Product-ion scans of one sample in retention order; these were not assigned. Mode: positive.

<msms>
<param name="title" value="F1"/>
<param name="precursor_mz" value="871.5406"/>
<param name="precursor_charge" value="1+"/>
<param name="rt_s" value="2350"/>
<mass>871.542 389.304 385.270 185.076 184.072</mass>
<I>0.10 0.07 0.04 0.10 1.00</I>
</msms>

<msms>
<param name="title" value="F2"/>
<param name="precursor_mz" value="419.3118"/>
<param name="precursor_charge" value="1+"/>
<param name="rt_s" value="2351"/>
<mass>293.111 289.174 275.063 261.137 148.921 127.058 113.147 71.085</mass>
<I>0.17 0.07 1.00 0.09 0.23 0.40 0.04 0.06</I>
</msms>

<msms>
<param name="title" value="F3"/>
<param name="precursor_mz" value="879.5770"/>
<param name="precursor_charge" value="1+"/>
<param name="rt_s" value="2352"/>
<mass>862.545 861.633 848.251 819.680 805.314 793.408 792.434 791.480 782.460 781.510 695.455 694.600 693.505 673.546 672.588 641.587 619.505 597.526 595.516 578.381 575.377 574.474 573.438 570.088 541.353 519.356 495.360 337.381</mass>
<I>0.16 0.64 0.12 0.10 0.07 0.09 0.53 0.12 0.10 0.17 0.30 0.77 0.13 0.08 0.13 0.07 0.22 0.10 0.08 0.16 0.10 0.63 0.08 0.09 1.00 0.09 0.30 0.08</I>
</msms>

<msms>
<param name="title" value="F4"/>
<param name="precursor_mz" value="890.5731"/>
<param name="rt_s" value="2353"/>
<mass>873.542 872.685 856.610 855.523 832.651 831.674 830.509 817.582 816.481 809.475 803.414 782.494 773.685 748.638 705.628 689.851 673.657 651.643 636.404 634.257 597.640 584.600 553.491 478.420 472.136 387.247 363.289 361.299</mass>
<I>0.15 1.00 0.24 0.31 0.12 0.45 0.77 0.22 0.24 0.15 0.48 0.12 0.14 0.12 0.37 0.17 0.95 0.27 0.17 0.13 0.19 0.17 0.13 0.13 0.14 0.54 0.15 0.27</I>
</msms>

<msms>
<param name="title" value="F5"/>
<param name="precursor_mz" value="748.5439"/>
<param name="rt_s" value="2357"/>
<mass>730.555 689.416 496.340 494.338 364.293 184.028</mass>
<I>0.13 0.05 0.09 0.10 0.06 1.00</I>
</msms>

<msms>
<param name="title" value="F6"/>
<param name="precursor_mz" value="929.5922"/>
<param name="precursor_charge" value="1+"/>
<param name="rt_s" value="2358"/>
<mass>913.578 912.705 911.669 910.718 873.435 869.532 856.795 855.546 839.976 808.621 789.514 775.564 735.684 714.084 698.468 673.251 669.568 624.590 623.670 622.564 619.203 599.344 598.496 545.389 543.380 541.282 412.091 409.195</mass>
<I>0.10 0.29 1.00 0.24 0.08 0.14 0.10 0.11 0.10 0.26 0.10 0.10 0.10 0.17 0.10 0.11 0.12 0.74 0.13 0.09 0.11 0.17 0.21 0.36 0.20 0.44 0.10 0.10</I>
</msms>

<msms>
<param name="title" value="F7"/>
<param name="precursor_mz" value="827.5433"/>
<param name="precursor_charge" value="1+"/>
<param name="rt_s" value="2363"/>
<mass>811.505 810.538 785.474 770.412 769.457 768.631 765.296 741.551 723.518 687.605 671.448 663.723 643.593 598.485 597.425 230.950 185.092 183.985</mass>
<I>0.08 0.52 0.05 0.09 0.37 0.08 0.04 0.12 0.05 0.49 0.06 0.06 0.34 0.07 0.31 0.05 0.28 1.00</I>
</msms>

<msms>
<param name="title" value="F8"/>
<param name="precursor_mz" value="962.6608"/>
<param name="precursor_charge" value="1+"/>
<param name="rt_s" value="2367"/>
<mass>899.629 843.637 787.567 749.389 731.410 693.287 691.984 675.369 639.328 637.393 636.783 619.338 583.421 581.243 563.396 527.314 471.194 415.308</mass>
<I>0.04 0.05 0.10 0.86 0.84 1.00 0.05 0.40 0.12 0.51 0.17 0.19 0.07 0.17 0.06 0.49 0.16 0.06</I>
</msms>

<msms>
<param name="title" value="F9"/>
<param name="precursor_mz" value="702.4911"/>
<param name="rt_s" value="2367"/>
<mass>186.076 185.076 184.072</mass>
<I>0.12 0.25 1.00</I>
</msms>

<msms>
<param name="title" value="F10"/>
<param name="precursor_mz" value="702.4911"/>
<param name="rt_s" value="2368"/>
<mass>684.441 540.570 185.969 184.957 183.968</mass>
<I>0.06 0.08 0.11 0.31 1.00</I>
</msms>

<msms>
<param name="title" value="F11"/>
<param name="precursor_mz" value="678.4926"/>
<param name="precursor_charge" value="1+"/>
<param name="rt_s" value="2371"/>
<mass>186.022 184.983 183.989</mass>
<I>0.11 0.22 1.00</I>
</msms>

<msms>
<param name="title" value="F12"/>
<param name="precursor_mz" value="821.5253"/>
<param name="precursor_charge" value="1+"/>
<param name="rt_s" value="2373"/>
<mass>649.508 638.485 385.270 339.287 311.234 293.224 269.223 185.076 184.072 129.053 97.100 95.085</mass>
<I>0.05 0.06 0.40 1.00 0.23 0.14 0.05 0.05 0.49 0.04 0.04 0.05</I>
</msms>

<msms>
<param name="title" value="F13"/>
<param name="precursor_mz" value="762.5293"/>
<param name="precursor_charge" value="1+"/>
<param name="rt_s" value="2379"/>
<mass>744.601 703.453 638.607 621.554 577.682 476.225 399.287 364.321 186.003 184.995 184.006</mass>
<I>0.27 0.07 0.04 0.39 0.18 0.05 0.36 0.07 0.05 0.13 1.00</I>
</msms>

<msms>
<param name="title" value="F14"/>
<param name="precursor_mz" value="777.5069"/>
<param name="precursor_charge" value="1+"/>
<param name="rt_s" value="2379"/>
<mass>777.500 385.271 313.272 311.234 293.224 185.076 184.072</mass>
<I>0.04 0.10 0.32 0.10 0.07 0.13 1.00</I>
</msms>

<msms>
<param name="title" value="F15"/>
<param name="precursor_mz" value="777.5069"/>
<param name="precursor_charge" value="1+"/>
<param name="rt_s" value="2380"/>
<mass>759.542 623.592 465.339 449.287 385.255 313.235 311.215 293.224 184.984 184.024</mass>
<I>1.00 0.05 0.05 0.07 0.44 0.34 0.15 0.08 0.06 0.24</I>
</msms>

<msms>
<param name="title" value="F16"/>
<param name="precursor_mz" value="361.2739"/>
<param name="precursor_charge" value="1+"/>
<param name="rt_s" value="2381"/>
<mass>343.245 287.205 271.152 269.190 241.131 227.166 213.082 203.116 201.134 199.084 197.046 187.099 185.099 175.164 173.146 171.068 161.154 159.071 157.034 149.055 147.047 145.119 133.070 131.046 128.952 121.026 119.036 117.077</mass>
<I>0.06 0.22 0.10 1.00 0.06 0.06 0.07 0.60 0.12 0.10 0.06 0.08 0.11 0.06 0.07 0.17 0.08 0.08 0.10 0.06 0.07 0.06 0.10 0.14 0.11 0.06 0.10 0.09</I>
</msms>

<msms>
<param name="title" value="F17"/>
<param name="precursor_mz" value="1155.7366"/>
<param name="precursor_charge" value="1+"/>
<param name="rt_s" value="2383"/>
<mass>1140.971 1137.869 1096.427 1095.528 1074.666 1070.647 1069.374 1067.769 1066.811 1041.499 968.548 964.384 882.709 875.430 868.733 864.879 864.167 857.273 829.193 804.052 770.449 767.466 760.476 702.727 701.843 654.273 540.576 522.604</mass>
<I>0.11 0.35 0.10 0.06 0.25 0.08 0.08 0.06 0.06 0.09 0.06 0.12 0.07 0.07 0.10 0.17 0.36 0.06 0.09 0.08 0.07 0.11 0.08 0.12 0.10 0.06 1.00 0.26</I>
</msms>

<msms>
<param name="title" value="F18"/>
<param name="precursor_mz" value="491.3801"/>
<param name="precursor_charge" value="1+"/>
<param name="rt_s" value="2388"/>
<mass>475.490 474.225 473.342 463.521 456.895 447.443 446.384 445.528 443.224 441.276 435.400 433.337 431.186 428.376 427.332 415.370 404.172 403.261 397.299 392.485 381.416 348.415 343.210 306.205 297.096 270.063 123.145 115.064</mass>
<I>0.08 0.28 1.00 0.11 0.07 0.15 0.39 0.12 0.08 0.12 0.06 0.33 0.18 0.58 0.11 0.12 0.13 0.20 0.09 0.06 0.09 0.09 0.09 0.07 0.10 0.12 0.08 0.07</I>
</msms>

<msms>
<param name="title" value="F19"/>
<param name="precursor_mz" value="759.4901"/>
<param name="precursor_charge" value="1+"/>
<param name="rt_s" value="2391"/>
<mass>759.499 741.596 623.546 574.525 503.285 491.324 449.236 393.320 375.227 367.295 349.221 331.228 313.233 311.203 293.248 265.113 251.195 239.138 237.122 225.129 223.060 213.070 211.030 197.071 195.048 185.040 184.008 181.091</mass>
<I>0.33 0.06 0.31 0.23 0.35 0.07 1.00 0.07 0.12 0.10 0.14 0.05 0.24 0.08 0.19 0.06 0.05 0.06 0.06 0.06 0.07 0.05 0.11 0.06 0.07 0.09 0.41 0.05</I>
</msms>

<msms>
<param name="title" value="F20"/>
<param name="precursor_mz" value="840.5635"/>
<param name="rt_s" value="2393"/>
<mass>822.506 795.447 781.560 780.504 777.463 766.534 759.462 655.552 623.470 510.159 509.202 485.313 463.354 449.313 438.156 437.124 385.194 313.178 311.184 183.944</mass>
<I>0.21 0.12 0.10 0.05 0.33 0.09 0.74 1.00 0.74 0.20 0.10 0.12 0.13 0.07 0.11 0.10 0.45 0.36 0.06 0.11</I>
</msms>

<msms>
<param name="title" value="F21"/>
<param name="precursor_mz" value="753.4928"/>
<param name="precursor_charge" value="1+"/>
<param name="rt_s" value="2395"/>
<mass>735.457 536.430 449.239 361.206 313.227 287.122 269.164 184.012</mass>
<I>0.71 0.05 0.09 1.00 0.35 0.09 0.21 0.04</I>
</msms>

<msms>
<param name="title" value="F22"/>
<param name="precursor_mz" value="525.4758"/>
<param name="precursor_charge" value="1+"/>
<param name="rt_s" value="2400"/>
<mass>508.439 507.375 469.065 467.304 241.190 240.173 239.179 222.273 221.255 213.219 212.134 211.094 194.153 193.107 184.950 184.054 152.151 151.118 139.076 138.071 137.067 125.151 124.110 123.089 112.122 111.139 110.110 109.086</mass>
<I>0.05 0.70 0.08 0.05 0.32 1.00 0.57 0.11 0.08 0.37 0.91 0.69 0.08 0.05 0.04 0.12 0.09 0.08 0.06 0.14 0.22 0.09 0.13 0.31 0.05 0.10 0.09 0.11</I>
</msms>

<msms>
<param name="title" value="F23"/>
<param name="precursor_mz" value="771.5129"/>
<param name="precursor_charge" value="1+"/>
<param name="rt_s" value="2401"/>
<mass>599.498 435.237 434.232 433.228 361.273 313.271 269.225 185.076 184.072</mass>
<I>0.21 0.08 0.13 0.08 0.09 0.13 0.07 0.10 1.00</I>
</msms>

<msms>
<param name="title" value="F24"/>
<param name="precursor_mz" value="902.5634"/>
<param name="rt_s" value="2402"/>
<mass>893.958 885.524 884.700 883.592 857.526 844.638 843.740 842.581 839.648 830.455 817.709 816.592 815.568 805.527 747.630 741.431 740.418 717.822 707.440 674.539 642.794 629.592 607.445 603.504 601.599 597.633 577.870 385.675</mass>
<I>0.17 0.74 1.00 0.12 0.23 0.30 0.23 0.32 0.17 0.12 0.33 0.35 0.65 0.14 0.12 0.16 0.29 0.36 0.12 0.13 0.15 0.13 0.15 0.28 0.14 0.14 0.14 0.12</I>
</msms>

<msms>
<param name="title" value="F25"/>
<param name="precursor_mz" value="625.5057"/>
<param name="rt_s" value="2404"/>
<mass>625.513 608.270 607.522 369.266 368.293 345.300 341.334 340.324 339.346 319.260 315.216 314.297 313.209 312.301 241.138 240.222 239.240 213.137 212.108 201.162 199.072 185.081 175.219 171.096 170.083 169.154 159.135 145.069</mass>
<I>0.65 0.11 0.18 0.24 0.20 0.33 0.20 0.20 0.41 0.18 0.36 1.00 0.63 0.14 0.13 0.13 0.16 0.12 0.12 0.15 0.13 0.15 0.11 0.12 0.16 0.13 0.13 0.18</I>
</msms>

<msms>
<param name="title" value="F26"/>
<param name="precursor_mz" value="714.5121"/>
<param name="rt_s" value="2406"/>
<mass>697.580 696.578 695.379 679.494 659.286 656.561 655.357 652.389 616.876 614.383 598.551 573.646 542.618 483.412 430.252 403.222 395.314 377.156 376.197 351.433 320.179 187.035 184.080</mass>
<I>0.16 0.36 0.05 0.05 0.06 0.10 0.30 0.06 0.09 0.04 0.05 0.09 0.08 0.05 0.07 0.05 0.06 0.05 0.07 0.04 0.04 0.04 1.00</I>
</msms>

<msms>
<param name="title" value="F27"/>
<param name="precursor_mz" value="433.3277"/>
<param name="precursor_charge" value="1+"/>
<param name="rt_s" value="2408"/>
<mass>415.365 322.984 320.946 307.115 293.126 289.031 275.097 149.022 141.082 127.061 85.086</mass>
<I>0.08 0.10 0.13 0.40 0.54 0.96 1.00 0.10 0.93 0.81 0.57</I>
</msms>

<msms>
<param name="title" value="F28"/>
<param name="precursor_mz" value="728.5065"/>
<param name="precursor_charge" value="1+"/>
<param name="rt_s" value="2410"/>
<mass>186.076 185.076 184.072 124.999</mass>
<I>0.10 0.25 1.00 0.04</I>
</msms>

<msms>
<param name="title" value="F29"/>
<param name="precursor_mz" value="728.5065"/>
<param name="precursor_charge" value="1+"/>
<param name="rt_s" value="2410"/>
<mass>669.486 186.040 185.048 184.043</mass>
<I>0.05 0.12 0.29 1.00</I>
</msms>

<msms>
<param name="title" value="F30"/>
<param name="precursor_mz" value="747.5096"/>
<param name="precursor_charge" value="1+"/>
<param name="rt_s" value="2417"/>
<mass>731.516 730.437 729.531 711.595 701.505 689.356 674.488 649.550 647.390 607.553 606.562 575.510 570.573 565.419 503.266 496.346 463.303 435.114 393.202 384.239 383.372 365.141 364.341 337.189 329.223 313.202 185.059 183.954</mass>
<I>0.05 0.16 0.92 0.35 0.05 0.81 0.05 0.14 0.05 0.05 0.30 0.24 0.05 0.11 0.10 0.11 0.06 0.07 0.07 0.17 0.12 0.11 0.18 0.81 0.05 0.14 0.12 1.00</I>
</msms>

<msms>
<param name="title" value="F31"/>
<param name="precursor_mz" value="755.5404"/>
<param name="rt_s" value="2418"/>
<mass>681.370 471.178 443.148 314.274 313.270 254.246 195.002 185.075 184.072</mass>
<I>0.10 0.06 0.06 0.07 0.05 0.69 0.10 0.13 1.00</I>
</msms>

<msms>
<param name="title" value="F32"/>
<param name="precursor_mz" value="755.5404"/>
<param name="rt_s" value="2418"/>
<mass>738.612 737.488 696.466 681.466 663.601 614.501 601.658 598.492 583.476 545.270 538.396 524.573 523.490 471.250 443.257 363.321 362.302 361.302 339.251 337.266 314.282 313.320 270.171 254.198 183.987</mass>
<I>0.05 0.58 0.11 0.31 0.06 1.00 0.04 0.32 0.10 0.05 0.04 0.14 0.06 0.08 0.06 0.10 0.11 0.06 0.05 0.18 0.06 0.07 0.06 0.08 0.15</I>
</msms>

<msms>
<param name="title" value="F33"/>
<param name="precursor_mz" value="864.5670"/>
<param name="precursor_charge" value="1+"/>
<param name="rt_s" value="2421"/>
<mass>847.540 846.570 832.553 806.602 805.563 804.524 702.632 679.525 647.525 581.524 570.307 540.611 524.594 522.680 509.285 463.211 183.989</mass>
<I>0.14 0.48 0.05 0.04 0.10 0.07 0.17 0.19 0.05 0.04 0.04 1.00 0.07 0.07 0.07 0.06 0.13</I>
</msms>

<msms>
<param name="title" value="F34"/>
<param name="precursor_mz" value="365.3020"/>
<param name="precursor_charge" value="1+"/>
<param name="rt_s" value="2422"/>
<mass>348.261 347.205 334.247 333.251</mass>
<I>0.06 0.21 0.09 1.00</I>
</msms>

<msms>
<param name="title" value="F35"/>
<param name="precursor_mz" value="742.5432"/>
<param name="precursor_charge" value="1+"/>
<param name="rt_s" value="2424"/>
<mass>525.485 524.473 523.508</mass>
<I>1.00 0.30 0.23</I>
</msms>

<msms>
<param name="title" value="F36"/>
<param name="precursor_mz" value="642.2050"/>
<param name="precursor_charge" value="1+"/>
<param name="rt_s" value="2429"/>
<mass>624.492 607.160 597.376 593.027 577.206 445.151 388.314 386.280 371.061 355.014 223.017</mass>
<I>0.08 0.19 0.21 1.00 0.07 0.26 0.05 0.05 0.56 0.38 0.14</I>
</msms>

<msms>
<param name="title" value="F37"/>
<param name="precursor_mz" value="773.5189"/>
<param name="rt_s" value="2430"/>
<mass>755.516 737.534 714.299 675.526 601.573 363.275 362.309 339.249 337.317 184.028</mass>
<I>0.44 0.09 0.05 0.04 0.08 0.06 0.06 0.31 0.21 1.00</I>
</msms>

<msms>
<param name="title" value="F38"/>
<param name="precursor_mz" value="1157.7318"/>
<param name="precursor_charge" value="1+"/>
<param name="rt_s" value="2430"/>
<mass>1141.038 1139.532 1121.722 1099.383 1097.600 1028.727 1018.667 1016.729 963.379 888.060 883.401 872.543 866.797 848.729 830.381 704.862 703.660 633.313 574.350 567.585 550.369 542.832 540.503 524.972 498.336 462.353 444.402 362.309</mass>
<I>0.45 1.00 0.27 0.65 0.26 0.27 0.55 0.21 0.19 0.36 0.21 0.25 0.34 0.33 0.22 0.23 0.73 0.28 0.18 0.37 0.32 0.45 0.35 0.43 0.28 0.60 0.44 0.38</I>
</msms>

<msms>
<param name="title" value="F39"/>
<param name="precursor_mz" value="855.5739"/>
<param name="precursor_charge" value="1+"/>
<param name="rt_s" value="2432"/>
<mass>837.585 836.750 795.648 781.598 670.663 550.642 524.618 523.607 517.298 495.413 469.327 389.319 387.318 184.026</mass>
<I>1.00 0.07 0.04 0.04 0.17 0.10 0.14 0.05 0.13 0.16 0.13 0.07 0.07 0.09</I>
</msms>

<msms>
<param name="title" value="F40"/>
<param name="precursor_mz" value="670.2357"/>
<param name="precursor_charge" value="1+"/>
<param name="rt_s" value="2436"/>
<mass>652.320 607.232 593.062 576.658 445.064 429.159 410.277 371.045 355.067 281.037 223.069 206.974</mass>
<I>0.15 0.26 0.74 0.04 0.47 0.05 0.07 0.79 1.00 0.06 0.16 0.05</I>
</msms>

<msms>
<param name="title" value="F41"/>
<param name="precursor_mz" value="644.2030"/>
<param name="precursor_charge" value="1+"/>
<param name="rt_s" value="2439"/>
<mass>627.576 626.456 609.227 595.147 594.356 581.451 579.155 447.232 446.189 445.121 404.323 373.174 372.262 371.190 357.047 356.117 355.208 224.195 223.068</mass>
<I>0.05 0.07 0.18 1.00 0.12 0.05 0.06 0.21 0.09 0.10 0.05 0.19 0.14 0.18 0.24 0.10 0.11 0.04 0.07</I>
</msms>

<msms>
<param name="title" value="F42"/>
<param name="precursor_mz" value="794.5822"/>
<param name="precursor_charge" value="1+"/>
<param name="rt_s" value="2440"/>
<mass>523.468 184.072 100.112</mass>
<I>0.26 0.35 1.00</I>
</msms>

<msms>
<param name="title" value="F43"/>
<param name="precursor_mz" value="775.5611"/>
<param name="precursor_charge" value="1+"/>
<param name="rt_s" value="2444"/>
<mass>757.554 497.385 496.380 184.930 183.955</mass>
<I>0.18 0.06 0.05 0.16 1.00</I>
</msms>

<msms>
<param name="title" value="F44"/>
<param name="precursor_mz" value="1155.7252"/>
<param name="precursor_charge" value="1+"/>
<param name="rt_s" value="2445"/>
<mass>1137.692 1109.813 1097.537 1096.619 1079.509 1057.981 987.823 969.643 961.540 927.474 899.471 894.816 864.605 713.255 712.437 702.738 633.267 623.476 614.636 574.716 565.298 540.614 523.531 522.702 515.129 491.033 292.086 278.329</mass>
<I>0.21 0.09 1.00 0.15 0.08 0.09 0.12 0.12 0.06 0.07 0.10 0.08 0.07 0.31 0.27 0.15 0.06 0.29 0.08 0.06 0.10 0.22 0.09 0.15 0.08 0.08 0.07 0.09</I>
</msms>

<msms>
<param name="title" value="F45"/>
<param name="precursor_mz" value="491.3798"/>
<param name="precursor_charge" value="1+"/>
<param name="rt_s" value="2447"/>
<mass>474.262 473.472 447.298 446.289 445.229 433.335 431.391 428.414 427.349 416.991 415.240 410.196 404.115 402.893 392.721 350.185</mass>
<I>0.20 0.45 0.05 1.00 0.38 0.05 0.10 0.24 0.05 0.07 0.05 0.06 0.07 0.05 0.06 0.05</I>
</msms>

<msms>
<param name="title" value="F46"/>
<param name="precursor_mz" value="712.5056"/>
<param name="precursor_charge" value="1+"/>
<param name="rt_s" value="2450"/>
<mass>667.509 654.436 649.525 577.705 576.557 575.623 540.450 503.350 473.304 456.280 450.390 449.387 400.212 393.110 376.295 375.275 371.180 319.365 314.385 301.233 295.309 264.189 263.279 262.186 246.266 211.052 177.095 154.969</mass>
<I>0.12 0.15 0.10 0.16 1.00 0.10 0.12 0.24 0.11 0.11 0.26 0.41 0.12 0.56 0.25 0.49 0.15 0.12 0.11 0.28 0.15 0.11 0.41 0.10 0.11 0.26 0.19 0.15</I>
</msms>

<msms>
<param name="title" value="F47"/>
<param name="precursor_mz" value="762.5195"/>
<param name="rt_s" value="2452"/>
<mass>744.517 621.497 577.428 476.288 475.339 450.306 449.371 352.269 184.979 184.015</mass>
<I>0.31 0.32 0.06 0.08 0.06 0.04 0.05 0.04 0.11 1.00</I>
</msms>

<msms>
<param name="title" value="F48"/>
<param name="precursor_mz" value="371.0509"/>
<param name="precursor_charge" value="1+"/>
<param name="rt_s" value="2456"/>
<mass>355.072 353.107 328.983 313.127 311.005 294.964 268.844 259.098 241.157 195.002 147.005 128.992</mass>
<I>0.75 0.34 1.00 0.05 0.12 0.17 0.07 0.33 0.09 0.28 0.06 0.11</I>
</msms>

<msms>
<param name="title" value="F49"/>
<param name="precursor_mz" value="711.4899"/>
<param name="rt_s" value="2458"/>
<mass>693.488 655.516 575.510 557.546 539.609 503.311 501.530 473.346 455.294 449.227 399.162 393.212 375.198 319.213 313.278 301.186 295.275 283.248 263.189 245.166 239.225 213.160 210.904 203.169 189.137 184.028 175.102 154.898</mass>
<I>0.08 0.05 1.00 0.11 0.11 0.06 0.05 0.09 0.29 0.53 0.08 0.34 0.45 0.25 0.08 0.42 0.05 0.15 0.32 0.21 0.07 0.05 0.23 0.05 0.08 0.08 0.05 0.24</I>
</msms>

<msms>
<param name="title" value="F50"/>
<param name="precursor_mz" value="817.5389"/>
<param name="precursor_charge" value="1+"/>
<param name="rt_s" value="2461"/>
<mass>481.227 479.211 463.217 461.203 185.075 184.072 124.999 124.937</mass>
<I>0.07 0.08 0.06 0.08 0.13 1.00 0.07 0.07</I>
</msms>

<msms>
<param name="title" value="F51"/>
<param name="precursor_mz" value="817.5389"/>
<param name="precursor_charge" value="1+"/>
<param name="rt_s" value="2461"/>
<mass>800.458 799.476 772.662 759.512 757.579 754.495 743.513 736.564 735.851 688.457 676.507 645.464 632.491 631.765 600.590 599.515 576.219 464.194 463.189 462.269 461.228 433.227 362.262 361.281 314.220 313.197 184.947 183.959</mass>
<I>0.19 0.84 0.13 0.21 0.12 0.47 0.38 0.70 0.14 0.12 0.19 0.29 0.69 0.12 0.77 0.11 0.77 0.18 0.46 0.13 0.54 0.14 0.21 0.16 0.12 0.12 0.17 1.00</I>
</msms>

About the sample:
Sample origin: Mus musculus
Study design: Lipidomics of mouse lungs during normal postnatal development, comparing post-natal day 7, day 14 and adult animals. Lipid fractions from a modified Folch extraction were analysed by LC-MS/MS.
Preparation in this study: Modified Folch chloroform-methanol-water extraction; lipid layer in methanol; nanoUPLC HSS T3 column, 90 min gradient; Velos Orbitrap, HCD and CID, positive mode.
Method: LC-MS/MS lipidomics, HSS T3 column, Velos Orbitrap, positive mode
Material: lung
Strain: C57BL/6J
Dataset: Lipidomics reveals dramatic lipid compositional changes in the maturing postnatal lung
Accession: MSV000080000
